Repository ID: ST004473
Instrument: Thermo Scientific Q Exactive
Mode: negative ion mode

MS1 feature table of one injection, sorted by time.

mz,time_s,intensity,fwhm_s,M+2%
297.135,241,2.7e5,8,-
169.051,241,2.7e5,18,-
325.106,241,2.7e5,12,-
315.182,241,2.4e5,11,-
357.156,241,2.3e5,7,-
203.056,241,2.2e5,24,-
277.122,241,2.1e5,6,-
339.086,241,1.9e5,5,-
864.532,241,1.8e5,6,-
243.124,241,9.1e5,6,-
201.113,241,2.9e5,10,-
335.127,241,2.2e5,5,-
95.025,242,1.5e6,4,-
157.051,242,1.1e6,11,-
213.077,242,4.6e5,17,-
123.045,242,4.4e5,9,-
97.066,242,3.4e5,18,-
199.061,242,2.5e5,16,-
136.077,242,2.2e5,5,-
141.056,242,2.2e5,12,-
134.895,242,1.2e6,11,-
840.533,242,9.7e5,7,34
840.577,242,7.2e5,5,18
245.103,242,5.4e5,18,-
136.892,242,3.7e5,11,-
333.112,242,3.7e5,5,-
762.509,242,2.9e5,7,-
868.608,242,2.8e5,5,-
864.577,242,4.4e5,5,-
334.252,242,4.2e5,5,31
269.080,242,2.1e5,11,-
818.531,243,6.7e5,7,10
816.576,243,3.2e5,5,-
171.066,243,2.2e5,50,-
844.566,243,4.5e5,8,-
313.100,244,3.6e5,6,-
145.014,244,3.5e5,17,-
159.066,244,3.5e5,4,-
817.536,244,8.0e5,7,-
793.536,244,4.2e5,7,-
426.186,244,3.4e5,6,36
846.563,244,2.0e5,8,-
792.533,246,9.0e5,7,-
794.530,246,3.5e5,6,-
162.843,246,2.1e5,3,-
639.127,247,1.8e5,13,-
71.014,248,1.4e6,29,-
480.118,248,6.6e5,31,18
143.035,248,1.9e5,34,-
406.433,248,4.8e5,6,-
405.912,248,4.3e5,3,-
143.071,248,7.0e5,41,-
159.067,248,5.1e5,9,-
203.093,248,2.8e5,16,-
588.122,249,2.3e5,33,-
478.121,249,1.1e6,31,-
378.133,249,4.2e5,11,-
532.128,249,3.5e5,34,-
976.273,249,3.2e5,12,54
293.080,249,1.9e5,17,-
849.319,249,8.0e5,8,45
406.427,249,5.6e5,6,-
586.125,249,5.0e5,33,-
584.128,249,3.1e5,34,-
974.275,249,2.2e5,10,-
885.295,250,3.6e5,8,94
405.900,250,4.2e5,7,-
218.104,250,3.5e5,32,-
444.141,250,7.5e5,13,-
443.148,250,6.1e5,13,-
531.124,251,1.3e6,34,-
533.121,251,1.2e6,34,32
479.124,251,3.4e5,29,-
692.131,251,1.8e5,15,-
116.973,252,3.8e5,99,-
406.420,253,2.4e5,2,-
406.430,254,3.6e5,4,-
159.067,255,2.7e5,4,-
106.041,256,2.2e5,3,-
159.066,259,2.3e5,3,-
405.912,260,2.5e5,3,-
405.904,263,3.0e5,3,-
159.067,263,2.1e5,2,-
159.066,264,2.2e5,2,-
406.427,265,3.0e5,3,-
159.066,267,2.1e5,3,-
146.025,269,3.5e5,52,-
406.427,269,3.1e5,11,-
332.059,269,2.2e5,28,-
106.041,271,3.2e5,2,-
185.118,273,4.3e5,19,-
159.066,273,1.9e5,3,-
127.017,273,1.9e5,40,-
106.041,277,3.1e5,1,-
106.041,286,2.2e5,2,-
330.919,289,2.7e5,101,-
106.041,295,2.3e5,2,-
171.103,305,1.1e6,19,-
199.098,317,3.1e5,43,-
252.942,318,2.5e5,116,-
514.285,337,3.3e5,33,-
127.077,352,2.2e5,46,-
804.003,362,2.0e5,8,-
106.041,365,1.9e5,3,-
802.006,366,3.2e5,49,-
606.994,367,1.9e5,31,-
785.004,371,3.7e5,58,-
587.996,373,2.4e5,11,-
642.330,374,2.4e5,71,-
766.670,378,2.2e5,8,-
127.017,378,3.4e5,98,-
697.996,378,2.2e5,3,-
98.949,379,4.1e5,31,-
410.652,379,2.8e5,47,-
459.994,380,2.1e5,19,-
569.995,381,1.9e5,75,-
500.322,382,6.8e5,94,-
786.336,382,2.1e5,3,-
501.654,382,2.7e5,46,-
658.001,382,2.3e5,9,-
427.654,384,6.1e5,81,-
640.333,384,2.5e5,28,-
694.002,384,5.1e5,97,-
803.337,385,2.3e5,55,-
606.329,386,2.2e5,44,-
840.670,386,1.9e5,41,-
874.007,386,1.8e5,39,-
766.005,386,2.2e5,32,-
837.008,387,3.5e5,51,-
479.991,388,3.6e5,67,-
550.663,388,3.0e5,18,-
518.656,389,3.1e5,21,-
837.507,389,2.3e5,5,-
587.330,389,2.4e5,14,-
461.658,389,1.9e5,37,-
837.341,389,4.6e5,67,-
604.997,391,2.0e5,20,-
836.010,392,4.8e5,88,-
659.998,392,2.5e5,54,-
586.664,392,2.0e5,33,-
944.013,392,2.5e5,27,-
588.661,392,2.2e5,17,-
493.485,392,2.1e5,46,-
658.667,393,3.0e5,21,-
730.003,393,2.9e5,15,-
462.324,394,3.2e5,42,-
412.982,394,2.7e5,64,-
782.341,394,2.6e5,31,-
979.348,394,1.8e5,32,-
514.661,395,2.4e5,18,-
695.999,395,5.4e5,82,-
500.988,395,4.8e5,62,-
693.336,395,4.2e5,63,-
428.985,396,4.2e5,74,-
783.672,396,3.5e5,73,-
657.335,396,2.0e5,37,-
463.655,396,3.9e5,45,-
659.332,396,2.9e5,25,-
553.325,396,4.4e5,72,-
487.494,396,4.1e5,83,-
553.991,396,3.0e5,57,-
542.494,396,2.7e5,85,-
642.996,396,2.0e5,11,-
491.488,397,6.0e5,99,-
768.001,397,1.9e5,9,-
839.005,397,3.0e5,38,-
480.658,398,3.7e5,57,-
438.485,398,4.7e5,98,-
551.328,398,4.0e5,28,-
482.655,398,2.6e5,28,-
765.339,399,2.1e5,17,-
605.663,399,2.7e5,28,-
801.340,399,2.6e5,21,-
785.669,399,3.9e5,15,-
732.000,399,2.6e5,11,-
978.683,399,2.0e5,7,-
428.320,400,5.0e5,70,-
800.009,400,1.8e5,73,-
426.323,400,3.9e5,43,-
541.495,400,1.9e5,25,-
391.653,400,1.9e5,21,-
447.319,401,2.9e5,19,-
836.508,401,2.0e5,5,-
481.989,401,3.2e5,51,-
800.674,401,2.5e5,31,-
127.017,402,3.4e5,24,-
549.996,402,1.8e5,18,-
434.491,404,4.7e5,76,-
802.671,404,3.3e5,8,-
767.336,404,2.4e5,21,-
677.000,404,2.3e5,9,-
408.655,405,2.7e5,53,-
552.660,405,4.9e5,68,-
677.666,405,1.9e5,9,-
70.927,405,2.2e5,16,-
516.658,406,5.4e5,51,-
918.011,406,1.8e5,17,47
488.493,406,6.7e5,85,-
445.988,406,5.9e5,76,-
946.010,406,2.2e5,13,-
383.485,406,9.8e5,117,-
499.657,406,8.6e5,101,-
275.481,406,4.6e5,72,-
464.321,406,2.7e5,26,-
515.993,406,9.4e5,105,-
381.488,406,7.2e5,111,-
694.668,406,6.5e5,36,-
692.671,406,3.0e5,17,-
461.991,407,9.2e5,111,-
498.325,407,8.7e5,85,-
497.660,407,7.8e5,81,-
353.988,407,7.7e5,121,-
517.324,407,5.1e5,15,-
838.672,407,4.4e5,38,-
492.487,407,3.7e5,103,-
697.331,407,3.1e5,36,-
519.987,407,2.8e5,82,-
443.325,407,2.3e5,42,-
764.673,407,1.9e5,15,-
787.000,407,1.8e5,14,-
331.480,407,1.1e6,125,-
327.486,407,1.0e6,124,-
463.988,407,9.9e5,117,-
695.333,407,6.3e5,51,-
481.323,407,3.7e5,32,-
781.675,407,1.9e5,6,-
426.989,408,5.2e5,89,-
838.007,408,6.8e5,90,-
444.656,408,4.9e5,75,-
446.653,408,4.3e5,73,-
443.991,408,3.7e5,61,-
835.344,408,3.5e5,27,-
409.321,408,3.1e5,51,-
623.997,408,2.7e5,109,-
490.490,408,7.6e5,114,-
410.985,408,7.2e5,103,-
352.989,408,4.5e5,111,-
380.489,408,3.5e5,96,-
839.338,408,3.4e5,88,-
641.665,408,2.8e5,40,-
640.999,408,2.7e5,38,-
639.667,408,2.0e5,13,-
489.491,409,8.4e5,114,-
517.990,409,7.9e5,94,-
466.984,409,4.6e5,125,-
840.004,409,3.9e5,40,-
498.991,409,9.5e5,94,-
496.994,409,4.6e5,80,-
274.483,409,2.8e5,89,-
838.506,409,2.0e5,6,-
72.963,409,1.9e5,3,-
731.334,409,1.9e5,37,-
358.981,410,9.1e5,120,-
435.490,410,6.8e5,110,-
696.665,410,4.2e5,14,-
496.328,410,3.1e5,35,-
544.492,410,3.0e5,27,-
357.982,410,1.2e6,120,-
408.988,410,9.0e5,95,-
276.480,410,4.1e5,104,-
429.651,410,2.6e5,5,-
70.965,410,2.3e5,39,-
447.985,410,2.3e5,7,-
445.322,411,5.4e5,74,-
385.482,411,4.3e5,98,-
514.994,411,3.1e5,77,-
425.657,411,2.5e5,35,-
241.031,411,2.5e5,11,-
411.318,411,2.2e5,14,-
730.668,411,2.0e5,34,-
554.657,411,2.6e5,14,-
518.989,411,2.5e5,58,-
359.979,411,2.5e5,79,-
783.007,411,3.7e5,70,-
382.487,412,1.1e6,101,-
582.378,412,3.7e5,5,-
296.617,412,2.0e5,3,-
488.248,412,1.9e5,3,-
483.320,412,1.8e5,33,-
556.318,412,1.6e6,5,31
476.279,412,7.0e5,4,-
478.295,412,5.2e5,5,-
465.985,412,4.3e5,102,-
544.318,412,3.7e5,4,-
604.319,412,2.2e5,3,-
193.070,412,2.0e5,21,-
607.660,412,1.8e5,9,-
514.285,412,9.5e5,4,20
528.309,412,3.9e5,4,-
508.340,412,3.4e5,5,-
300.985,412,3.2e5,83,-
568.268,412,2.4e5,5,-
619.290,413,1.5e6,4,9
524.300,413,7.9e5,6,34
409.236,413,2.3e5,4,-
528.286,413,1.9e5,4,-
106.923,413,1.5e6,122,-
302.982,413,6.5e5,89,-
192.067,413,4.4e5,6,-
496.269,413,4.0e5,5,-
319.177,413,2.5e5,4,-
605.324,413,2.1e5,4,-
576.287,413,1.9e5,4,-
504.310,413,1.9e5,4,-
91.967,413,9.8e5,115,-
462.287,413,2.1e5,6,-
110.917,414,5.3e5,112,-
231.078,414,4.2e5,4,-
571.289,414,3.6e5,5,-
178.051,414,8.8e5,6,-
305.161,414,3.8e5,5,-
498.263,414,3.0e5,7,-
299.223,414,3.0e5,5,-
407.990,414,1.1e6,113,-
127.944,414,9.7e5,102,-
305.977,414,8.0e5,115,-
384.484,414,7.2e5,106,-
405.993,414,2.9e5,86,-
100.004,414,2.2e5,22,-
479.326,414,2.1e5,61,-
108.920,415,1.6e6,115,-
460.993,415,1.1e6,121,-
411.984,415,8.6e5,106,-
436.488,415,8.1e5,101,-
285.208,415,6.4e5,7,-
146.967,415,4.7e5,122,-
551.994,415,4.7e5,67,-
836.675,415,4.5e5,2,-
277.479,415,3.2e5,46,-
304.979,415,2.7e5,75,-
413.981,415,2.7e5,25,-
458.996,415,2.6e5,92,-
570.993,415,2.5e5,52,-
285.127,415,2.4e5,7,-
433.492,415,1.9e5,22,-
545.490,415,1.8e5,39,-
784.338,415,3.8e5,2,-
291.210,415,2.6e5,71,-
660.663,415,2.6e5,27,-
439.484,415,2.4e5,43,-
597.495,415,2.2e5,40,-
315.218,415,1.9e5,7,-
246.983,415,1.4e6,117,-
464.987,415,1.4e6,114,-
299.986,415,1.1e6,123,-
437.487,415,7.1e5,98,-
332.479,415,5.4e5,118,-
543.493,415,3.0e5,58,-
568.996,415,2.7e5,5,-
595.498,415,2.7e5,7,-
622.000,415,2.4e5,15,-
277.129,415,2.3e5,10,-
589.327,415,1.9e5,9,-
781.675,415,1.9e5,3,-
199.970,416,1.0e6,128,-
252.974,416,4.9e5,106,-
326.488,416,3.1e5,55,-
70.927,416,2.3e5,8,-
250.977,416,1.5e6,122,-
71.014,416,9.1e5,16,-
406.991,416,2.5e5,70,-
596.496,416,2.4e5,30,-
333.477,416,2.2e5,52,-
178.950,416,1.9e5,118,-
481.325,416,1.8e5,5,-
158.082,416,8.7e5,14,-
159.086,416,6.0e5,33,-
319.241,416,4.1e5,46,-
172.098,416,2.5e5,10,-
164.012,416,2.1e5,21,-
598.494,416,2.0e5,17,-
386.481,416,1.9e5,75,-
215.093,416,9.2e5,16,-
513.996,416,3.9e5,83,-
103.023,416,3.9e5,12,-
203.043,416,3.8e5,9,-
159.025,416,3.1e5,10,-
251.069,416,2.3e5,8,-
139.043,416,2.1e5,9,-
307.974,416,1.9e5,115,-
102.020,417,3.0e5,21,-
147.049,417,2.1e5,19,-
165.033,417,2.2e5,7,-
201.077,417,4.2e5,20,-
146.046,418,2.0e5,16,-
216.981,418,8.1e5,12,-
223.038,418,2.9e5,9,-
70.965,418,1.8e5,5,-
131.035,418,1.0e6,17,-
208.065,418,6.7e5,9,-
146.028,418,2.2e5,9,-
144.030,419,7.3e5,17,-
94.991,419,2.0e5,11,-
105.019,419,1.9e5,16,-
159.066,419,7.7e5,22,-
198.954,419,4.6e5,10,-
171.066,419,3.0e5,21,-
146.054,419,2.6e5,10,-
137.036,419,2.3e5,15,-
100.040,420,2.7e5,14,-
